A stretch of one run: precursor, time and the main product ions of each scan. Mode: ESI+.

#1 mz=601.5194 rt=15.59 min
m_z = [545.4675, 527.4568, 509.3940, 339.2170, 337.2010, 319.2106, 265.1726, 263.1603, 247.1635, 245.1655, 189.0663, 175.0468, 163.0099, 149.0302]
abundance = [35, 52, 18, 82, 29, 100, 82, 62, 23, 39, 14, 18, 19, 24]

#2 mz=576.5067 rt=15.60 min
m_z = [502.4542, 320.2138, 319.2169, 314.3092, 313.1891, 301.2110, 264.1744, 263.1501, 246.2477, 245.1144, 239.0490, 175.0741, 163.0387, 149.0257]
abundance = [20, 59, 100, 33, 59, 14, 38, 67, 17, 29, 25, 19, 18, 20]

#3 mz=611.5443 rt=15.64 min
m_z = [594.5333, 593.5807, 576.4866, 355.9942, 354.9901, 338.2208, 337.2748, 314.3219, 313.1970, 307.3762, 283.2991, 267.9666, 263.1706, 221.1269]
abundance = [27, 19, 75, 100, 62, 44, 37, 62, 60, 19, 12, 9, 11, 12]

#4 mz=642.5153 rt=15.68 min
m_z = [624.7014, 623.5736, 362.2853, 361.2206, 360.2225, 359.1783, 355.2993, 340.2858, 339.2004, 338.2849, 337.2019, 305.1631, 304.1181, 303.1402]
abundance = [3, 9, 7, 34, 21, 100, 8, 3, 24, 4, 19, 7, 7, 30]

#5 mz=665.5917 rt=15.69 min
m_z = [648.4105, 647.3315, 630.5137, 619.5396, 609.2620, 608.3263, 602.4818, 553.3065, 409.3939, 368.3861, 353.2384, 327.2848, 311.3251, 309.3015]
abundance = [20, 6, 6, 7, 100, 9, 9, 11, 5, 4, 10, 6, 9, 10]

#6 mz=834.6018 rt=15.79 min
m_z = [816.7453, 775.5045, 774.4056, 773.4522, 753.5924, 747.4534, 693.5330, 653.5320, 651.4321, 650.4445, 649.5582, 550.4099, 524.3832, 506.4289]
abundance = [3, 33, 100, 6, 4, 42, 7, 3, 6, 4, 3, 18, 11, 9]

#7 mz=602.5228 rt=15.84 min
m_z = [546.4250, 545.3698, 528.4061, 527.4694, 339.2867, 337.1700, 320.2097, 319.2026, 265.1880, 264.2424, 263.1537, 245.1815, 163.0628, 148.9935]
abundance = [20, 32, 24, 44, 52, 21, 21, 100, 72, 30, 63, 32, 22, 22]

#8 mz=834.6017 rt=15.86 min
m_z = [775.3763, 774.3620, 773.4002, 747.5861, 693.6350, 651.4769, 650.4563, 649.4877, 575.9619, 568.4550, 550.2872, 524.3401, 506.3001]
abundance = [27, 100, 7, 33, 6, 6, 8, 6, 3, 3, 17, 8, 8]

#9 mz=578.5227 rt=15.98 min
m_z = [504.4553, 503.5285, 321.2061, 314.2601, 313.2108, 266.1866, 265.1953, 248.1967, 247.1933, 240.0733, 239.0287, 150.9802, 149.0491, 134.9805]
abundance = [10, 11, 14, 11, 24, 46, 100, 13, 27, 13, 33, 9, 12, 11]

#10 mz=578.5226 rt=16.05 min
m_z = [504.4182, 503.3930, 321.2364, 314.3109, 313.1823, 266.1458, 265.1683, 248.1942, 247.1628, 240.0784, 239.0626, 151.0563, 149.0060, 135.0356]
abundance = [12, 9, 14, 15, 23, 43, 100, 18, 32, 12, 31, 9, 11, 13]

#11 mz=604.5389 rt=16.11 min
m_z = [530.4808, 529.4712, 340.2531, 339.2480, 321.2229, 319.2120, 266.2012, 265.1671, 264.2239, 263.1605, 247.2245, 165.0224, 163.0511, 149.0031]
abundance = [7, 13, 8, 27, 16, 9, 20, 100, 10, 6, 28, 6, 8, 12]

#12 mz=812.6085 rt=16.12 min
m_z = [725.3547, 714.7039, 714.1768, 631.5991, 627.5809, 605.5475, 528.4499, 526.5240, 311.3069, 207.9558, 186.0075, 184.9876, 183.9798]
abundance = [8, 8, 2, 4, 8, 6, 4, 3, 5, 14, 10, 31, 100]

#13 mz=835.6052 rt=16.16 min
m_z = [776.4246, 775.3479, 774.4486, 766.7982, 748.4550, 747.5306, 715.6465, 650.6937, 555.5405, 551.5321, 550.4908, 525.3122, 524.3966, 484.3156]
abundance = [58, 100, 18, 4, 81, 24, 4, 6, 5, 4, 15, 5, 16, 10]

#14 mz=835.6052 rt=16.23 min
m_z = [817.8991, 776.4572, 775.3203, 774.3365, 753.2869, 748.5351, 747.6315, 674.7595, 651.4385, 650.4182, 628.4804, 579.4677, 551.3676, 507.4195]
abundance = [6, 63, 53, 11, 7, 100, 32, 7, 12, 9, 9, 12, 11, 8]

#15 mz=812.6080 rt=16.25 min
m_z = [725.3475, 714.5619, 631.6304, 627.6078, 605.4742, 528.4045, 527.3405, 208.0111, 186.1548, 184.9486, 183.9674]
abundance = [9, 5, 3, 4, 3, 2, 3, 10, 9, 20, 100]

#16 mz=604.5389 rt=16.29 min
m_z = [530.5215, 529.4163, 340.2920, 339.2523, 321.2473, 319.2168, 266.1754, 265.1718, 264.2313, 263.1643, 248.1909, 247.1971, 163.0221, 149.0260]
abundance = [7, 13, 9, 28, 17, 10, 20, 100, 12, 8, 7, 29, 8, 10]

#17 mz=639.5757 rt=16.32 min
m_z = [622.4354, 621.5922, 620.6250, 604.5646, 603.5830, 342.2657, 341.3049, 340.2013, 339.2520, 338.1866, 327.2713, 311.2711, 307.3195, 283.2856]
abundance = [76, 38, 17, 100, 10, 21, 28, 81, 60, 14, 7, 30, 20, 20]

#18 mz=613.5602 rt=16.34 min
m_z = [596.4132, 595.6715, 578.5269, 539.5333, 358.1735, 357.1418, 356.1001, 354.9511, 340.2668, 314.3333, 313.2761, 307.2696, 265.3119, 264.2188]
abundance = [38, 41, 47, 8, 17, 18, 12, 11, 58, 47, 42, 8, 45, 100]

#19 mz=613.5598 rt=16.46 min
m_z = [596.3861, 595.2736, 578.6061, 358.0129, 357.0656, 356.0654, 340.3163, 339.3300, 327.3476, 314.3817, 313.2768, 277.0929, 265.2576, 264.2920]
abundance = [50, 21, 46, 23, 32, 20, 29, 19, 15, 32, 32, 10, 36, 100]

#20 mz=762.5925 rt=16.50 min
m_z = [185.9795, 184.9568, 183.9681]
abundance = [13, 28, 100]

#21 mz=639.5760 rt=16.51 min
m_z = [622.4163, 621.5282, 620.5274, 604.4573, 342.2835, 341.2670, 340.2526, 339.2584, 338.0619, 337.1804, 327.2789, 311.2386, 307.2683, 283.2168]
abundance = [61, 45, 7, 100, 22, 24, 68, 72, 7, 7, 9, 26, 22, 15]

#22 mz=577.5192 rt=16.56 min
m_z = [503.4798, 321.3257, 313.2114, 265.1713, 247.1384, 239.0300, 221.1694, 165.0679, 163.0449, 153.0207, 151.1098, 149.0554, 137.0333, 134.9943]
abundance = [12, 13, 34, 100, 25, 29, 4, 6, 6, 3, 9, 13, 5, 12]

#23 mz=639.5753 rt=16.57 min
m_z = [622.5823, 621.7455, 620.5851, 604.5859, 603.5993, 342.3665, 341.3242, 340.2150, 339.1960, 338.3019, 327.2851, 311.3451, 307.3366, 283.2960]
abundance = [59, 48, 10, 100, 10, 13, 20, 81, 75, 10, 8, 21, 37, 17]

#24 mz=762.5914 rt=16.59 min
m_z = [186.0332, 184.9755, 183.9796]
abundance = [10, 30, 100]

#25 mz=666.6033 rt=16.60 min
m_z = [649.6064, 648.5516, 631.6168, 630.5173, 610.3468, 609.4213, 603.3674, 393.3557, 369.3175, 368.3595, 367.3570, 339.2560, 311.2403, 309.2965]
abundance = [24, 100, 25, 43, 10, 9, 32, 15, 17, 11, 10, 13, 21, 13]

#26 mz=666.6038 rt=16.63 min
m_z = [649.5749, 648.5344, 631.4816, 630.4932, 610.2520, 609.2252, 603.5461, 575.6631, 393.2289, 369.3626, 367.3846, 339.3849, 311.2493, 309.3349]
abundance = [39, 100, 37, 51, 8, 11, 37, 8, 19, 23, 12, 13, 29, 10]

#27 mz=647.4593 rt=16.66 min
m_z = [629.5109, 628.5707, 591.3232, 535.2549, 479.2995, 441.1580, 423.1382, 385.1788, 347.0669, 342.2392, 329.1193, 291.2194, 288.2579, 189.1591]
abundance = [10, 13, 53, 5, 3, 100, 3, 23, 14, 3, 8, 6, 3, 3]

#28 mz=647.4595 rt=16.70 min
m_z = [629.4333, 628.4554, 591.3350, 535.3672, 479.2444, 441.1924, 440.6821, 423.1514, 385.1879, 347.1492, 329.1386, 311.2085, 291.0609, 235.0058]
abundance = [8, 12, 53, 5, 3, 100, 2, 3, 24, 14, 7, 3, 7, 3]

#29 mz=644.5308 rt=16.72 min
m_z = [627.2628, 625.6702, 363.1876, 362.2303, 361.1738, 360.1938, 359.2173, 341.2981, 340.2661, 339.2502, 337.2992, 306.1031, 305.1537, 303.1944]
abundance = [3, 3, 3, 19, 100, 5, 20, 4, 8, 45, 4, 3, 19, 8]

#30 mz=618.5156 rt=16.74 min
m_z = [600.5664, 599.4865, 362.3199, 361.1909, 340.1613, 339.2242, 336.2156, 335.2368, 313.1847, 305.2236, 279.2670, 265.2842, 264.2706, 263.1229]
abundance = [22, 14, 19, 100, 7, 40, 5, 34, 27, 15, 9, 10, 21, 5]

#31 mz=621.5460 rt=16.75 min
m_z = [603.4968, 602.4916, 591.5184, 590.3817, 547.4825, 529.4174, 511.4963, 341.3593, 339.2433, 337.2908, 283.1211, 265.1980, 264.2206, 247.1989]
abundance = [100, 30, 4, 5, 13, 34, 5, 4, 37, 3, 6, 13, 9, 5]

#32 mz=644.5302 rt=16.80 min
m_z = [627.3359, 625.7831, 363.3109, 362.2010, 361.2027, 360.2346, 359.2410, 341.2782, 340.2081, 339.2359, 337.2756, 305.1587, 304.1627, 303.1851]
abundance = [5, 6, 4, 19, 100, 10, 39, 8, 12, 40, 5, 27, 3, 9]

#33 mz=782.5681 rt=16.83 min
m_z = [723.3730, 620.5132, 602.5671, 599.4845]
abundance = [100, 5, 11, 13]

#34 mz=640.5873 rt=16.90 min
m_z = [623.4032, 622.5729, 605.5107, 604.4175, 343.3730, 342.2948, 341.2280, 340.3688, 339.1562, 338.2372, 312.3040, 284.2843, 283.3458]
abundance = [18, 100, 19, 5, 3, 4, 18, 10, 12, 2, 2, 2, 9]

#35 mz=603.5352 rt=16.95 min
m_z = [584.4837, 529.4799, 341.2860, 339.2273, 321.2402, 319.1809, 265.1514, 264.1888, 263.1326, 262.1537, 247.1825, 177.0672, 162.9888, 149.0527]
abundance = [7, 21, 18, 36, 15, 17, 100, 9, 12, 14, 29, 6, 9, 10]

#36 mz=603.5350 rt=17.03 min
m_z = [584.4931, 529.4084, 341.2279, 339.2457, 321.2210, 319.2716, 265.2069, 264.1949, 263.1360, 262.1994, 247.1389, 245.1799, 163.0385, 149.0306]
abundance = [13, 22, 15, 37, 17, 18, 100, 16, 16, 21, 30, 7, 9, 13]

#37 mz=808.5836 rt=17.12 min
m_z = [749.3837, 748.6747, 646.5230, 628.4995, 625.5712]
abundance = [100, 2, 3, 5, 17]

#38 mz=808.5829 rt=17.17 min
m_z = [749.3433, 628.5492, 625.5336]
abundance = [100, 6, 16]

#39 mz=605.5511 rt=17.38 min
m_z = [587.4467, 586.5054, 574.3846, 531.5331, 341.2701, 340.3627, 321.1433, 293.3103, 282.1917, 267.1942, 265.1982, 264.2343, 247.1997, 149.0898]
abundance = [14, 33, 6, 5, 8, 7, 5, 11, 6, 7, 47, 100, 9, 4]

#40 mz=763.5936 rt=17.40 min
m_z = [717.5864, 619.3721, 597.6173, 593.5336, 506.4957, 485.3849, 483.3698, 461.3050, 311.3591, 283.2868, 186.0885, 185.0768, 183.9586]
abundance = [2, 31, 7, 3, 3, 25, 21, 3, 2, 3, 27, 42, 100]

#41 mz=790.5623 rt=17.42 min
m_z = [773.4699, 755.6799, 747.5030, 732.3594, 649.5522, 646.4212, 645.4340, 605.4866, 601.5131, 493.2886, 491.2848, 186.1526, 184.9219, 183.9538]
abundance = [7, 3, 5, 3, 3, 5, 3, 100, 5, 8, 13, 9, 6, 15]

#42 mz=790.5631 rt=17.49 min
m_z = [773.5550, 747.1671, 649.5958, 646.5178, 645.5345, 605.4670, 534.3659, 509.3713, 493.4770, 491.4467, 485.3025, 186.0698, 185.0832, 183.9614]
abundance = [5, 7, 8, 7, 8, 100, 7, 7, 5, 11, 6, 11, 19, 28]

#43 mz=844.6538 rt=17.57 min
m_z = [825.7299, 798.5496, 785.3139, 757.6920, 737.5940, 588.3657, 575.5901, 562.2321, 534.2240, 504.2838, 478.2885]
abundance = [7, 100, 4, 5, 5, 27, 4, 12, 5, 28, 48]

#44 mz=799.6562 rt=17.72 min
m_z = [757.4547, 740.3335, 711.2728, 609.1357, 601.6364, 543.4387, 499.5455]
abundance = [30, 100, 9, 12, 6, 27, 6]

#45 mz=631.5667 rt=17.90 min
m_z = [613.3918, 612.4337, 601.5626, 600.5141, 557.4039, 367.2717, 366.3265, 293.2039, 282.2071, 265.2134, 264.2000, 263.2155, 262.1655, 252.2314]
abundance = [23, 45, 3, 8, 3, 2, 3, 8, 5, 22, 100, 2, 8, 3]

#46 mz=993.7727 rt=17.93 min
m_z = [976.6081, 958.9218, 676.4570, 674.4369, 673.4771, 648.3666, 390.3231, 364.3155, 311.1179, 293.3365, 285.2118, 267.1812]
abundance = [32, 2, 5, 100, 3, 34, 16, 11, 3, 4, 2, 5]

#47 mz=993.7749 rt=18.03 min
m_z = [976.5773, 975.5831, 674.4146, 650.6571, 648.4116, 390.2383, 364.2761, 293.3043, 283.2919, 269.1150, 267.2733, 239.1704]
abundance = [29, 3, 100, 2, 26, 16, 11, 3, 3, 2, 7, 2]

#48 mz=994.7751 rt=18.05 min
m_z = [977.7350, 976.7502, 926.5849, 675.4166, 674.5181, 649.3805, 648.4302, 391.3292, 390.3558, 365.3507, 364.3127, 285.2984, 268.2473, 267.2740]
abundance = [58, 9, 5, 100, 60, 29, 26, 10, 21, 7, 9, 4, 4, 7]

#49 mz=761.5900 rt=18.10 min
m_z = [744.4709, 600.4481, 599.4534, 464.3784, 463.4229, 185.0613, 183.9735]
abundance = [24, 10, 2, 6, 4, 20, 100]

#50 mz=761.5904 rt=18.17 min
m_z = [744.4775, 600.5784, 599.6930, 464.3376, 184.9932, 183.9996]
abundance = [19, 9, 3, 5, 13, 100]

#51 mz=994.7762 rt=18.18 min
m_z = [977.6008, 976.7994, 926.2447, 675.4429, 674.4516, 649.4579, 648.3982, 391.3302, 390.2805, 365.2097, 364.3080, 285.1838, 269.2582, 267.2658]
abundance = [47, 15, 4, 100, 85, 26, 22, 9, 19, 8, 10, 6, 4, 6]

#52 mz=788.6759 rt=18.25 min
m_z = [771.6065, 186.0039, 184.9837, 183.9756]
abundance = [11, 7, 16, 100]

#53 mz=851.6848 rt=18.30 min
m_z = [833.8076, 767.6287, 753.7180, 689.5928, 688.4889, 597.4196, 595.5199, 586.3240, 571.4489, 569.5831, 566.4973, 486.3184, 485.4135, 484.5216]
abundance = [24, 14, 21, 23, 13, 61, 35, 12, 20, 19, 12, 14, 26, 100]

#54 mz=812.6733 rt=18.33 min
m_z = [795.4865, 753.5903, 650.8218, 632.7285, 598.6831, 597.5955, 571.5455, 530.5560, 528.0971, 496.5455, 343.3185, 311.2344, 207.9077, 184.0746]
abundance = [39, 29, 14, 16, 10, 12, 6, 24, 19, 4, 12, 22, 51, 100]

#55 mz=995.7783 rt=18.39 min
m_z = [978.5782, 676.4451, 675.4897, 674.4297, 650.4255, 649.4337, 648.5065, 391.2776, 390.3228, 365.3266, 364.3370, 269.2330, 268.2480, 267.2324]
abundance = [55, 100, 89, 29, 27, 26, 8, 17, 8, 15, 12, 6, 8, 9]

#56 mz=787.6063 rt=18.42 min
m_z = [770.4120, 600.4617, 599.5310, 185.0715, 184.0076]
abundance = [14, 3, 2, 15, 100]

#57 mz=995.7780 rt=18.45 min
m_z = [978.5761, 676.4479, 675.4529, 674.3996, 650.3977, 649.4245, 648.4705, 392.3774, 391.2372, 390.2602, 365.3212, 364.2896, 268.2853, 267.2298]
abundance = [84, 100, 100, 31, 38, 36, 9, 11, 14, 16, 9, 9, 6, 6]

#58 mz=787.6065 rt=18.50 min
m_z = [770.4725, 600.5637, 598.4960, 492.0227, 490.5074, 184.9831, 183.9557]
abundance = [11, 3, 2, 2, 2, 16, 100]

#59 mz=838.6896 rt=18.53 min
m_z = [821.6208, 803.7241, 779.3573, 686.5867, 599.3619, 597.4482, 596.1126, 590.4077, 582.4553, 581.6483, 558.4996, 360.0446, 322.1404, 283.1791]
abundance = [36, 27, 22, 19, 16, 100, 16, 15, 19, 31, 13, 13, 22, 20]

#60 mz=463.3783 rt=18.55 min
m_z = [389.2810, 319.2087, 263.1708, 245.1470, 201.0763, 175.0476, 163.0258, 161.0147, 149.0509, 147.0046, 135.0151, 132.9820, 126.9175, 121.0446]
abundance = [17, 97, 100, 38, 31, 27, 27, 24, 25, 19, 26, 17, 38, 29]

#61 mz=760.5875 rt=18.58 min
m_z = [743.5397, 725.6166, 659.5976, 599.4424, 573.5670, 519.4806, 489.2914, 487.3413, 465.4161, 463.4478, 439.3695, 337.3795, 287.1575, 183.9536]
abundance = [100, 13, 4, 43, 11, 4, 5, 2, 5, 45, 7, 4, 4, 87]

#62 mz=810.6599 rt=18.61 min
m_z = [793.6443, 767.6364, 751.5457, 666.8182, 630.4402, 556.4545, 555.5045, 547.0371, 528.3144, 408.4910, 184.1374]
abundance = [17, 3, 100, 4, 21, 5, 8, 9, 10, 8, 11]

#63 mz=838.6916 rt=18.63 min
m_z = [838.6910, 821.7432, 803.6647, 676.5013, 623.7803, 601.5895, 599.6721, 597.6702, 571.6216, 558.5036, 543.4703, 541.4628, 465.6738, 263.2613]
abundance = [10, 100, 23, 11, 10, 10, 22, 29, 23, 24, 15, 20, 11, 31]

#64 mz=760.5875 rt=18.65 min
m_z = [743.4914, 725.5992, 599.4130, 573.6465, 525.6741, 519.5339, 489.3434, 487.4681, 478.3802, 465.2679, 463.3566, 461.3357, 439.3947, 183.9576]
abundance = [100, 12, 41, 8, 2, 3, 3, 6, 3, 10, 33, 9, 14, 91]

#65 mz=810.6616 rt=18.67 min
m_z = [793.5281, 751.5282, 749.4910, 648.7332, 630.5558, 579.6821, 575.6797, 565.3108, 513.3257, 488.9616, 465.4301, 457.3210, 337.1414, 311.3210]
abundance = [17, 100, 6, 13, 11, 5, 5, 6, 7, 8, 24, 5, 7, 6]

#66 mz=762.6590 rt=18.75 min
m_z = [746.0386, 745.4702, 727.5493, 601.4212, 600.3941, 575.5353, 573.5265, 491.2921, 489.3915, 465.3133, 464.2455, 463.3562, 184.9998, 183.9942]
abundance = [6, 100, 10, 61, 13, 11, 8, 8, 5, 37, 13, 36, 4, 37]

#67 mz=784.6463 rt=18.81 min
m_z = [767.2728, 725.3811, 623.4370, 569.5964, 511.4546, 439.4225, 418.4183, 310.6917, 293.2727]
abundance = [3, 16, 38, 9, 3, 100, 10, 9, 4]

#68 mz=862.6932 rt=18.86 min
m_z = [845.5310, 827.8261, 623.5068, 621.4354, 599.3947, 597.5485, 595.4116, 569.4281, 567.4875, 565.4115, 543.5306, 517.3630, 337.3087, 293.2857]
abundance = [100, 12, 12, 31, 12, 43, 62, 30, 20, 14, 20, 89, 33, 14]

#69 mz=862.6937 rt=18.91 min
m_z = [845.6544, 647.3671, 623.5753, 621.5948, 619.4962, 597.5023, 595.6005, 569.9004, 569.3344, 567.3690, 565.3317, 543.3850, 517.3729, 337.3515]
abundance = [100, 29, 36, 18, 15, 44, 52, 14, 19, 21, 22, 13, 61, 20]

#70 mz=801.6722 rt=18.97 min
m_z = [784.5400, 767.7754, 766.3182, 759.3629, 572.3166, 571.2253, 560.5910, 545.0804, 520.3241, 504.4635, 427.2355, 395.4073, 338.3242, 184.0315]
abundance = [31, 7, 6, 17, 4, 6, 6, 14, 8, 8, 5, 4, 7, 100]

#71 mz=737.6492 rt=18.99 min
m_z = [720.3575, 576.4403, 575.4768, 520.5200, 492.3049, 466.4643, 465.4587, 464.3062, 463.2885, 440.3404, 439.3521, 438.2022, 264.2164, 263.1832]
abundance = [13, 100, 27, 2, 2, 5, 5, 70, 36, 58, 43, 3, 3, 4]

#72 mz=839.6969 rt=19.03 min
m_z = [822.5336, 821.5436, 804.6810, 600.4144, 599.4226, 598.3994, 597.4857, 574.4697, 572.4532, 571.3860, 544.4339, 543.3827, 542.3663, 541.3716]
abundance = [100, 10, 12, 12, 8, 25, 14, 6, 12, 7, 8, 6, 10, 6]

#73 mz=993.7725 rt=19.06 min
m_z = [976.5928, 958.5810, 676.5445, 674.4243, 673.4924, 648.3967, 390.2959, 364.2620, 311.2810, 293.1643, 285.2352, 269.1348, 267.1448, 265.0502]
abundance = [33, 3, 2, 100, 6, 30, 17, 11, 3, 4, 4, 2, 7, 2]

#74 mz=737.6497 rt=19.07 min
m_z = [720.5796, 719.8824, 702.3224, 576.4136, 575.4499, 466.4378, 465.3162, 464.4339, 463.3357, 440.3432, 439.3283, 438.4194, 437.3665, 263.1675]
abundance = [9, 2, 2, 100, 20, 7, 5, 72, 52, 56, 39, 3, 2, 3]

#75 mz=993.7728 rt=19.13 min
m_z = [976.5973, 975.6880, 676.4629, 674.4648, 673.4521, 648.4276, 647.3974, 390.2324, 364.2067, 311.1825, 293.2148, 285.3175, 267.2231]
abundance = [29, 2, 3, 100, 5, 30, 3, 18, 9, 4, 3, 2, 7]

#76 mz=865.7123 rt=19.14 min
m_z = [848.5193, 847.5964, 830.5288, 600.5936, 599.4398, 598.4426, 597.4571, 596.4364, 572.4002, 571.4131, 570.3933, 569.3994, 568.3759, 567.3782]
abundance = [100, 29, 12, 11, 9, 21, 15, 9, 12, 12, 12, 11, 14, 13]

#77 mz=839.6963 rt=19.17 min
m_z = [822.5267, 821.5899, 804.4285, 600.4474, 599.3990, 598.4207, 597.4039, 574.4005, 572.4658, 571.4375, 546.4334, 544.4034, 542.3948, 541.3606]
abundance = [100, 11, 11, 11, 7, 30, 13, 9, 13, 8, 8, 7, 9, 7]

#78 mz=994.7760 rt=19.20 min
m_z = [977.6156, 976.6206, 675.4506, 674.4443, 649.4519, 648.4517, 391.3036, 390.3112, 365.3065, 364.2598, 311.2252, 293.2340, 285.2350, 267.1439]
abundance = [33, 31, 58, 100, 16, 31, 7, 21, 4, 16, 4, 3, 5, 11]

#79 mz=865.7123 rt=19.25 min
m_z = [848.5308, 830.6478, 609.4791, 600.5279, 598.5788, 597.4446, 572.5208, 571.4208, 570.4349, 569.4054, 568.4166, 519.5363, 337.3380, 319.2166]
abundance = [100, 8, 10, 19, 26, 12, 10, 9, 11, 8, 13, 12, 6, 6]

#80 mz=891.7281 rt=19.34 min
m_z = [874.6832, 856.5766, 637.4874, 635.4794, 611.4770, 598.3973, 597.4529, 596.3874, 595.3857, 594.3445, 593.5439, 570.4798, 546.5088, 337.2749]
abundance = [100, 13, 8, 10, 13, 37, 17, 23, 13, 14, 8, 7, 13, 6]

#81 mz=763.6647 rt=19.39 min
m_z = [746.4932, 728.4684, 602.4389, 601.4514, 576.4952, 574.5414, 548.3851, 492.4677, 490.3373, 466.3258, 465.3787, 464.3363, 463.3587, 183.9679]
abundance = [94, 16, 100, 38, 28, 18, 9, 13, 10, 54, 35, 45, 31, 29]

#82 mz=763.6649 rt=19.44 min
m_z = [746.4752, 728.6396, 602.5710, 601.4460, 576.3647, 574.5415, 548.5623, 491.5384, 490.3531, 466.3611, 465.3313, 464.3800, 463.2055, 183.9228]
abundance = [100, 26, 92, 21, 20, 17, 12, 9, 14, 73, 45, 55, 38, 40]

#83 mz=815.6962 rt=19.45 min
m_z = [798.5507, 797.9059, 780.5579, 600.4467, 599.4557, 598.4416, 574.4398, 573.4034, 572.4051, 544.4153, 520.4376, 519.4368, 518.3711, 517.4011]
abundance = [100, 5, 10, 25, 9, 12, 10, 5, 7, 3, 9, 4, 11, 7]

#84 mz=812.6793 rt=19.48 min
m_z = [795.2795, 794.6338, 777.5029, 627.5961, 605.5357, 599.7702, 598.5882, 597.6226, 573.6406, 571.8187, 571.2865, 530.4671, 517.2548, 183.9895]
abundance = [100, 22, 11, 31, 19, 17, 15, 30, 14, 24, 32, 22, 42, 36]

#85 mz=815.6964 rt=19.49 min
m_z = [798.5372, 797.6270, 780.5873, 600.4236, 599.4393, 598.4193, 597.4056, 574.4582, 573.4843, 572.3912, 520.4199, 519.4058, 518.4031, 517.3380]
abundance = [100, 20, 11, 37, 13, 11, 5, 13, 9, 7, 10, 7, 15, 15]

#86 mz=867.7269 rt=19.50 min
m_z = [850.5758, 849.5994, 832.6726, 600.4343, 599.4620, 598.3924, 597.4427, 595.4089, 574.4333, 573.4593, 572.4206, 571.4246, 570.4500, 569.4320]
abundance = [100, 63, 10, 10, 11, 12, 10, 6, 9, 9, 11, 15, 12, 18]

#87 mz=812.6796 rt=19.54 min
m_z = [795.5037, 753.7429, 601.5837, 597.5110, 588.7240, 573.6429, 571.6448, 539.2302, 491.5027, 471.5440, 467.3732, 414.0862, 287.1949, 186.0069]
abundance = [100, 81, 18, 33, 21, 43, 52, 18, 48, 24, 25, 43, 29, 24]

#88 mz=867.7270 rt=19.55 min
m_z = [850.5887, 849.6469, 832.5861, 600.4244, 599.4702, 598.4382, 597.4237, 596.5038, 574.5715, 573.4407, 572.3915, 571.4061, 570.4111, 569.4244]
abundance = [100, 26, 10, 15, 7, 10, 7, 5, 5, 6, 13, 8, 13, 12]

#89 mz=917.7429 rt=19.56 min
m_z = [900.5874, 899.6265, 882.6286, 637.5999, 622.3951, 621.4396, 620.5036, 619.3976, 598.4030, 597.4044, 596.3963, 595.3917, 572.4509, 571.4325]
abundance = [100, 8, 11, 19, 14, 12, 11, 11, 38, 24, 23, 13, 42, 24]

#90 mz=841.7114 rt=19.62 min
m_z = [824.5219, 823.6130, 806.5797, 600.4257, 599.4251, 598.3979, 597.3408, 574.4335, 572.4567, 570.5174, 546.3875, 545.3513, 544.4307, 543.3710]
abundance = [100, 17, 14, 24, 14, 12, 7, 10, 8, 6, 10, 7, 13, 9]

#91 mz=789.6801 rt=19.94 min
m_z = [772.5460, 602.6923, 600.4061, 576.5108, 574.4172, 573.5318, 546.5276, 520.3987, 518.3956, 494.4654, 492.3720, 491.3939, 185.0824, 183.9742]
abundance = [100, 12, 23, 12, 38, 9, 13, 9, 12, 7, 20, 17, 9, 50]

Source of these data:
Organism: Mus musculus
Instrument: LTQ-FT Thermo Scientific
Study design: Lipid droplets were isolated from hepatocytes of mice that were fed normal chow, fasted, or fed a high-fat diet. Lipidomic profiles of triacylglycerols and phospholipids were compared to see how nutritional stress changes the lipid droplet lipidome.
Sample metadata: genotype: wild type; material: hepatocyte lipid droplets; method: TG positive mode LC-MS, LTQ ion trap; treatment: fasted, normal chow diet
Data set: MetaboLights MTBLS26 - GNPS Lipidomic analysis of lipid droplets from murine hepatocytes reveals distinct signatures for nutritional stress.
